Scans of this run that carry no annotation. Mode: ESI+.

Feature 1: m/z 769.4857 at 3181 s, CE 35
Mass | 491.286 | 492.381 | 519.298 | 520.427
height | 100 | 23 | 40 | 11

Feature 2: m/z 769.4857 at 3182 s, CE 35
Mass | 491.205 | 492.234 | 519.232 | 520.251
height | 100 | 22 | 43 | 9

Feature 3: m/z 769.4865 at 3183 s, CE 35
Mass | 491.277 | 492.345 | 519.333 | 520.447
height | 100 | 21 | 39 | 11

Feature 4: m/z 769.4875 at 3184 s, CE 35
Mass | 491.230 | 492.290 | 519.277 | 520.307
height | 100 | 20 | 38 | 10

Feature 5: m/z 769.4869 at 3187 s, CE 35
Mass | 491.252 | 492.251 | 519.342 | 520.313
height | 100 | 22 | 45 | 11

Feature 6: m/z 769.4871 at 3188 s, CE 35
Mass | 491.258 | 492.340 | 519.310 | 520.325
height | 100 | 22 | 38 | 11

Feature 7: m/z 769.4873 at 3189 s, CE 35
Mass | 491.225 | 492.256 | 519.246 | 520.362
height | 100 | 21 | 40 | 10

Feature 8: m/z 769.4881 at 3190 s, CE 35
Mass | 491.272 | 492.251 | 519.310 | 520.251
height | 100 | 22 | 39 | 10

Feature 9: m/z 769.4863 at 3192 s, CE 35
Mass | 491.250 | 492.383 | 519.301 | 520.408
height | 100 | 24 | 44 | 9

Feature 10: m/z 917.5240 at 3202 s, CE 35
Mass | 533.221 | 534.224 | 565.265 | 566.340 | 567.328 | 593.252 | 594.255 | 595.257 | 857.425 | 858.516 | 869.281 | 897.287 | 898.094 | 899.154
height | 26 | 5 | 100 | 29 | 3 | 83 | 21 | 3 | 26 | 9 | 5 | 4 | 4 | 5

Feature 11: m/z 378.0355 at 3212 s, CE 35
Mass | 308.053 | 309.226 | 309.980 | 311.063
height | 14 | 21 | 100 | 14

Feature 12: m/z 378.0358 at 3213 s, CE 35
Mass | 307.959 | 309.202 | 310.003 | 311.022
height | 13 | 23 | 100 | 12

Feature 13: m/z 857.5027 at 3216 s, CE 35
Mass | 533.297 | 534.320 | 535.347 | 565.267 | 566.296 | 827.578 | 837.805
height | 100 | 27 | 3 | 63 | 15 | 4 | 5

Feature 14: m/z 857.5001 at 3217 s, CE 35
Mass | 533.245 | 534.254 | 535.264 | 565.280 | 566.294
height | 100 | 22 | 3 | 67 | 15

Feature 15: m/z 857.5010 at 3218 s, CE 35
Mass | 533.234 | 534.236 | 535.362 | 553.411 | 565.324 | 566.322 | 827.533
height | 100 | 25 | 3 | 3 | 73 | 14 | 3

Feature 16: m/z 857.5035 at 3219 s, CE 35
Mass | 347.315 | 533.258 | 534.266 | 535.359 | 553.489 | 565.272 | 566.282 | 837.566
height | 4 | 100 | 31 | 6 | 4 | 87 | 25 | 4

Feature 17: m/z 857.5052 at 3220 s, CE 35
Mass | 347.245 | 533.276 | 534.295 | 535.350 | 553.470 | 565.271 | 566.344 | 695.472 | 827.457 | 837.663
height | 3 | 100 | 21 | 4 | 4 | 79 | 23 | 3 | 4 | 3

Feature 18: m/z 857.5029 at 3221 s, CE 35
Mass | 347.213 | 533.214 | 534.238 | 535.362 | 553.489 | 565.302 | 566.293 | 827.518
height | 3 | 100 | 23 | 5 | 4 | 98 | 24 | 4

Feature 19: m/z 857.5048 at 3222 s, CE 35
Mass | 533.261 | 534.276 | 535.410 | 553.480 | 565.274 | 566.259 | 837.772 | 840.296
height | 85 | 19 | 5 | 4 | 100 | 21 | 3 | 3

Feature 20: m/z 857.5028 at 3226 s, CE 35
Mass | 533.253 | 534.272 | 535.389 | 554.007 | 565.278 | 566.251 | 695.383 | 827.438 | 837.499
height | 74 | 19 | 4 | 7 | 100 | 28 | 3 | 4 | 8

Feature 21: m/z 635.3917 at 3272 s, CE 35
Mass | 287.207 | 315.177 | 316.311 | 343.179 | 344.203 | 371.150 | 372.236
height | 21 | 100 | 23 | 52 | 9 | 83 | 17

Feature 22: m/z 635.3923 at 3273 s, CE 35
Mass | 287.261 | 315.236 | 316.284 | 343.317 | 344.262 | 371.253 | 372.313
height | 16 | 100 | 17 | 44 | 7 | 73 | 11

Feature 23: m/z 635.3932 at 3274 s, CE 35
Mass | 287.105 | 315.173 | 316.168 | 343.201 | 344.272 | 371.185 | 372.210 | 612.629
height | 15 | 100 | 18 | 57 | 8 | 78 | 13 | 4

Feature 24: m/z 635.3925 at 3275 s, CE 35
Mass | 287.282 | 315.203 | 316.235 | 343.203 | 344.146 | 371.214 | 372.194
height | 20 | 100 | 14 | 52 | 9 | 74 | 14

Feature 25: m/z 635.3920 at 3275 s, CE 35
Mass | 287.179 | 315.170 | 316.339 | 343.140 | 344.254 | 371.200 | 372.369
height | 18 | 100 | 15 | 46 | 9 | 73 | 11

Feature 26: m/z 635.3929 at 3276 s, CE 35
Mass | 287.154 | 315.207 | 316.305 | 343.204 | 344.274 | 371.225 | 372.361
height | 18 | 100 | 13 | 50 | 9 | 72 | 14

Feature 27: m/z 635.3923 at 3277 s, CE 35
Mass | 287.136 | 288.297 | 315.171 | 316.260 | 343.149 | 344.231 | 371.217 | 372.279
height | 23 | 4 | 100 | 18 | 62 | 9 | 77 | 11

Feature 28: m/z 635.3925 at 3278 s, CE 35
Mass | 287.113 | 315.224 | 316.262 | 343.157 | 344.240 | 371.203 | 372.260
height | 16 | 100 | 11 | 49 | 8 | 65 | 12

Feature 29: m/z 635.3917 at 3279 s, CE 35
Mass | 287.166 | 315.290 | 316.331 | 343.245 | 344.314 | 371.207 | 372.342 | 584.019
height | 27 | 100 | 14 | 51 | 7 | 76 | 13 | 4

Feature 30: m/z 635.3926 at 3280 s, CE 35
Mass | 287.218 | 315.202 | 316.326 | 343.187 | 344.254 | 371.205 | 372.221
height | 17 | 100 | 12 | 50 | 9 | 65 | 14

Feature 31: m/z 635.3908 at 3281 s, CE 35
Mass | 287.163 | 315.218 | 316.274 | 343.177 | 344.314 | 371.274 | 372.357
height | 22 | 100 | 15 | 67 | 10 | 73 | 12

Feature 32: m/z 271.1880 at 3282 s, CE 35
Mass | 175.997 | 179.920 | 204.023 | 205.013 | 206.123 | 214.986 | 227.184 | 229.068 | 229.794 | 230.998 | 242.019 | 242.802 | 243.962 | 253.070
height | 4 | 4 | 36 | 11 | 51 | 6 | 3 | 21 | 18 | 6 | 100 | 10 | 28 | 10

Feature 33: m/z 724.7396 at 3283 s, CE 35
Mass | 366.231 | 367.265 | 466.341 | 483.296 | 513.231 | 514.394 | 523.272 | 524.280 | 666.017 | 677.132 | 678.525 | 679.436 | 686.319 | 688.394 | 704.850 | 705.543 | 706.506 | 707.429
height | 23 | 21 | 22 | 35 | 27 | 26 | 35 | 39 | 31 | 60 | 23 | 21 | 22 | 29 | 41 | 100 | 63 | 56

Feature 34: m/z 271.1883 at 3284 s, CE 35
Mass | 101.973 | 134.159 | 138.060 | 169.070 | 177.169 | 203.984 | 205.966 | 207.141 | 227.950 | 229.790 | 231.286 | 241.951 | 246.250
height | 4 | 3 | 5 | 7 | 5 | 73 | 44 | 5 | 10 | 9 | 4 | 100 | 17

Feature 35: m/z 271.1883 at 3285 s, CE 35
Mass | 157.082 | 166.000 | 168.042 | 169.201 | 176.025 | 177.103 | 178.127 | 179.188 | 204.089 | 206.179 | 207.259 | 226.943 | 229.000 | 229.805 | 230.939 | 241.938 | 242.845 | 243.982
height | 9 | 14 | 14 | 4 | 19 | 11 | 9 | 4 | 31 | 26 | 7 | 13 | 8 | 20 | 4 | 100 | 4 | 11

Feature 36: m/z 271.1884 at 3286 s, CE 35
Mass | 111.935 | 140.102 | 166.109 | 167.019 | 167.903 | 169.142 | 199.066 | 204.148 | 205.968 | 207.030 | 224.073 | 227.211 | 228.964 | 231.005 | 242.070 | 243.231 | 244.140 | 254.164
height | 4 | 3 | 9 | 7 | 6 | 4 | 12 | 47 | 39 | 4 | 8 | 3 | 5 | 3 | 100 | 11 | 20 | 16

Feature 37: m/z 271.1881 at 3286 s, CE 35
Mass | 139.902 | 166.152 | 167.929 | 169.047 | 175.898 | 204.106 | 205.203 | 207.080 | 212.962 | 215.092 | 224.752 | 227.165 | 229.022 | 229.762 | 234.189 | 241.921 | 243.019 | 243.974
height | 8 | 3 | 11 | 7 | 5 | 18 | 7 | 16 | 16 | 5 | 7 | 18 | 12 | 23 | 7 | 100 | 13 | 21

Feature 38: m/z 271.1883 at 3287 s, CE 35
Mass | 104.107 | 140.109 | 165.973 | 167.026 | 168.059 | 176.165 | 199.252 | 204.232 | 204.981 | 206.027 | 227.162 | 229.822 | 231.223 | 236.990 | 241.756 | 243.060 | 254.030
height | 3 | 11 | 5 | 5 | 24 | 7 | 7 | 10 | 4 | 20 | 5 | 14 | 16 | 9 | 100 | 18 | 19

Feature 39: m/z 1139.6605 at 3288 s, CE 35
Mass | 1010.602 | 1079.630 | 1080.991 | 1081.666 | 1082.614 | 1121.609 | 1122.612
height | 4 | 10 | 16 | 100 | 61 | 43 | 26

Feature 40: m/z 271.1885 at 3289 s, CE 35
Mass | 119.094 | 134.907 | 140.122 | 142.948 | 165.943 | 168.099 | 168.981 | 204.065 | 204.907 | 206.100 | 230.769 | 242.048 | 243.014 | 245.260 | 247.148
height | 9 | 9 | 6 | 14 | 8 | 9 | 31 | 40 | 19 | 100 | 12 | 76 | 55 | 11 | 19

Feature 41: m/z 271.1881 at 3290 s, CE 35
Mass | 134.979 | 165.968 | 166.925 | 178.013 | 204.077 | 214.974 | 227.250 | 230.057 | 231.089 | 236.050 | 241.945 | 243.859
height | 12 | 13 | 12 | 13 | 18 | 11 | 32 | 7 | 73 | 13 | 100 | 70

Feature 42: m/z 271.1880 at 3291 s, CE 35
Mass | 202.929 | 204.013 | 206.116 | 207.241 | 209.073 | 229.762 | 231.136 | 242.087 | 243.749 | 249.894
height | 12 | 46 | 20 | 10 | 13 | 14 | 9 | 100 | 8 | 28

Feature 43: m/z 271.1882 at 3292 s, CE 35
Mass | 130.160 | 166.077 | 168.117 | 169.110 | 177.028 | 185.231 | 203.174 | 204.081 | 205.788 | 213.138 | 228.045 | 229.055 | 240.136 | 241.926 | 244.079 | 253.140
height | 4 | 7 | 22 | 3 | 11 | 8 | 6 | 18 | 5 | 8 | 6 | 10 | 8 | 100 | 26 | 3

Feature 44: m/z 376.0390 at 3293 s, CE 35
Mass | 307.916 | 308.933
height | 100 | 12

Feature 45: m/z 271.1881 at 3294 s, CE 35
Mass | 104.108 | 123.972 | 135.149 | 168.127 | 169.078 | 176.099 | 203.118 | 204.007 | 206.083 | 227.105 | 231.181 | 241.987
height | 4 | 5 | 3 | 20 | 5 | 6 | 9 | 27 | 19 | 13 | 4 | 100

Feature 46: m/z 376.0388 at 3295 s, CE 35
Mass | 307.967 | 309.085
height | 100 | 11

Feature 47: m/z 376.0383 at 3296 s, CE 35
Mass | 307.918 | 309.006
height | 100 | 12

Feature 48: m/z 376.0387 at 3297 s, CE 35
Mass | 307.968 | 309.106
height | 100 | 12

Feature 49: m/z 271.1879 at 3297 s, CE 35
Mass | 135.091 | 166.212 | 167.059 | 178.122 | 204.225 | 206.067 | 208.122 | 212.869 | 216.200 | 225.225 | 228.143 | 230.202 | 241.984 | 244.105
height | 68 | 57 | 30 | 60 | 43 | 11 | 30 | 28 | 54 | 13 | 26 | 65 | 100 | 40

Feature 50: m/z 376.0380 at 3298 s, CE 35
Mass | 307.992 | 309.012
height | 100 | 11

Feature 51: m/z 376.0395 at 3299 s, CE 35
Mass | 307.993 | 309.015
height | 100 | 11

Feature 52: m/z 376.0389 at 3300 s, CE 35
Mass | 307.973 | 309.060
height | 100 | 11

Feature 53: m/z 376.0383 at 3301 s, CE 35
Mass | 307.922 | 308.934
height | 100 | 12

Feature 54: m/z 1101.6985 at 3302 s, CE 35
Mass | 339.219 | 485.238 | 486.202 | 504.254 | 536.283 | 607.195 | 632.304 | 647.327 | 648.260 | 665.262 | 666.396 | 834.287 | 892.429 | 1042.718 | 1043.452 | 1044.458 | 1083.613 | 1084.728
height | 8 | 11 | 9 | 4 | 4 | 6 | 5 | 23 | 7 | 100 | 20 | 6 | 13 | 4 | 33 | 6 | 26 | 7

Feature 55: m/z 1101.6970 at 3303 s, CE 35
Mass | 339.162 | 485.244 | 486.210 | 504.192 | 607.234 | 632.386 | 647.197 | 648.225 | 665.251 | 666.300 | 745.393 | 834.399 | 891.335 | 892.407 | 1043.283 | 1044.291 | 1083.512 | 1084.569
height | 6 | 12 | 11 | 6 | 7 | 5 | 22 | 7 | 100 | 21 | 4 | 6 | 6 | 14 | 33 | 6 | 25 | 8

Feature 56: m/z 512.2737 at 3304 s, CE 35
Mass | 422.863 | 451.748 | 452.731 | 464.991 | 465.830 | 466.782 | 469.560 | 470.748 | 471.737 | 472.528 | 475.309 | 481.502 | 489.864 | 490.854 | 491.704 | 492.739 | 493.855 | 494.845
height | 16 | 15 | 16 | 16 | 30 | 26 | 100 | 68 | 67 | 14 | 17 | 37 | 54 | 37 | 29 | 65 | 39 | 38

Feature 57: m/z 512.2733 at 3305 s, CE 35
Mass | 420.884 | 421.840 | 449.894 | 450.936 | 451.889 | 464.799 | 465.922 | 469.703 | 470.831 | 471.714 | 474.827 | 481.994 | 490.698 | 491.495 | 492.527 | 493.129 | 493.848 | 494.656
height | 28 | 32 | 33 | 30 | 34 | 45 | 31 | 100 | 82 | 45 | 52 | 28 | 62 | 25 | 32 | 55 | 37 | 45

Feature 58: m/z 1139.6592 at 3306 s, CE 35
Mass | 1010.560 | 1011.561 | 1053.644 | 1081.591 | 1082.656 | 1121.620 | 1122.668
height | 4 | 3 | 3 | 100 | 68 | 44 | 30

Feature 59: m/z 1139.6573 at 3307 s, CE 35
Mass | 1054.540 | 1081.632 | 1082.640 | 1083.666 | 1111.711 | 1121.638 | 1122.631
height | 3 | 100 | 64 | 3 | 3 | 41 | 26

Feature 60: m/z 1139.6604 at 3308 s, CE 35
Mass | 1010.543 | 1011.628 | 1081.563 | 1082.583 | 1083.720 | 1121.586 | 1122.594
height | 4 | 4 | 100 | 61 | 7 | 43 | 27

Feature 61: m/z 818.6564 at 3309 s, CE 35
Mass | 688.015 | 715.601 | 716.626 | 717.585 | 718.735 | 733.454 | 734.514 | 736.534 | 737.582 | 743.542 | 744.517 | 745.563 | 780.604 | 781.676 | 786.358 | 787.054 | 800.013 | 801.029
height | 52 | 58 | 47 | 58 | 48 | 48 | 59 | 79 | 48 | 49 | 100 | 60 | 67 | 58 | 70 | 90 | 48 | 78

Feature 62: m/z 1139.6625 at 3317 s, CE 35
Mass | 1010.586 | 1053.458 | 1081.578 | 1082.650 | 1083.603 | 1092.496 | 1093.655 | 1094.681 | 1121.666 | 1122.644 | 1123.641
height | 4 | 4 | 100 | 57 | 25 | 3 | 4 | 5 | 40 | 25 | 10

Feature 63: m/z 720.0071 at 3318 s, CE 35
Mass | 537.843 | 585.907 | 633.768 | 635.761 | 649.813 | 650.812 | 651.943 | 655.363 | 671.747 | 672.742 | 673.738 | 674.741 | 675.905 | 694.925 | 696.647 | 699.720 | 700.689 | 701.904
height | 14 | 19 | 13 | 15 | 17 | 12 | 15 | 14 | 52 | 43 | 100 | 43 | 45 | 13 | 16 | 20 | 24 | 20

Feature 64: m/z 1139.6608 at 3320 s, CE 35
Mass | 1010.606 | 1053.588 | 1081.594 | 1082.590 | 1121.600 | 1122.628
height | 3 | 4 | 100 | 61 | 43 | 25

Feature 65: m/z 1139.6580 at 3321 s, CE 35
Mass | 1010.543 | 1081.635 | 1082.615 | 1083.569 | 1111.535 | 1121.667 | 1122.698
height | 3 | 100 | 66 | 6 | 4 | 44 | 26

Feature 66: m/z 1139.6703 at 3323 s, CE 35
Mass | 1010.496 | 1081.597 | 1082.645 | 1083.595 | 1121.628 | 1122.635
height | 4 | 100 | 62 | 6 | 37 | 21

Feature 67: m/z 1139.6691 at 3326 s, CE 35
Mass | 1010.589 | 1053.556 | 1081.627 | 1082.626 | 1083.644 | 1111.568 | 1121.617 | 1122.620 | 1123.589
height | 4 | 4 | 100 | 58 | 7 | 3 | 34 | 26 | 3

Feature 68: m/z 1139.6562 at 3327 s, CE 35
Mass | 1010.490 | 1081.630 | 1082.659 | 1111.565 | 1121.605 | 1122.679
height | 4 | 100 | 64 | 4 | 40 | 24

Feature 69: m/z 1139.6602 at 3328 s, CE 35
Mass | 1010.597 | 1053.583 | 1081.629 | 1082.665 | 1121.674 | 1122.660
height | 5 | 3 | 100 | 56 | 38 | 26

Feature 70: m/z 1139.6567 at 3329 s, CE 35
Mass | 1010.497 | 1081.591 | 1082.614 | 1121.602 | 1122.604
height | 3 | 100 | 64 | 40 | 25

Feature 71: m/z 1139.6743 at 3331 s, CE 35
Mass | 1010.542 | 1081.605 | 1082.559 | 1121.608 | 1122.574
height | 3 | 100 | 61 | 40 | 24

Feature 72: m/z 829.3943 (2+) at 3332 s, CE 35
Mass | 583.364 | 584.381 | 680.308 | 692.593 | 710.050 | 797.409 | 798.108 | 811.638 | 812.413 | 813.487 | 821.059 | 1058.379 | 1059.305 | 1075.317 | 1619.803 | 1620.782 | 1621.820 | 1622.744
height | 100 | 30 | 13 | 12 | 33 | 86 | 90 | 18 | 29 | 14 | 13 | 36 | 23 | 21 | 97 | 73 | 31 | 17

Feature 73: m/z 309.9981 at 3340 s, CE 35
Mass | 175.050 | 177.140 | 202.014 | 203.161 | 204.101 | 208.042 | 209.058 | 244.030 | 245.064 | 246.030 | 247.122 | 265.961 | 266.971 | 267.942 | 279.968 | 281.010 | 282.018 | 283.036
height | 5 | 8 | 17 | 5 | 22 | 5 | 9 | 42 | 25 | 70 | 16 | 6 | 7 | 41 | 10 | 14 | 100 | 14

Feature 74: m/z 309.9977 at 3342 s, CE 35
Mass | 175.177 | 177.160 | 201.982 | 203.220 | 204.061 | 208.071 | 209.174 | 210.120 | 244.093 | 245.093 | 246.092 | 247.084 | 266.931 | 267.927 | 280.055 | 281.146 | 282.004 | 283.031
height | 5 | 8 | 16 | 7 | 26 | 7 | 12 | 6 | 49 | 23 | 70 | 20 | 6 | 46 | 9 | 17 | 100 | 12

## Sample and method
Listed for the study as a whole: Arabidopsis thaliana, blank sample
Instrument: LTQ-FT (Thermo Fisher Scientific)
Sample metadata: tissue: leaf; ecotype: Col-0; genotype: wild-type
Study: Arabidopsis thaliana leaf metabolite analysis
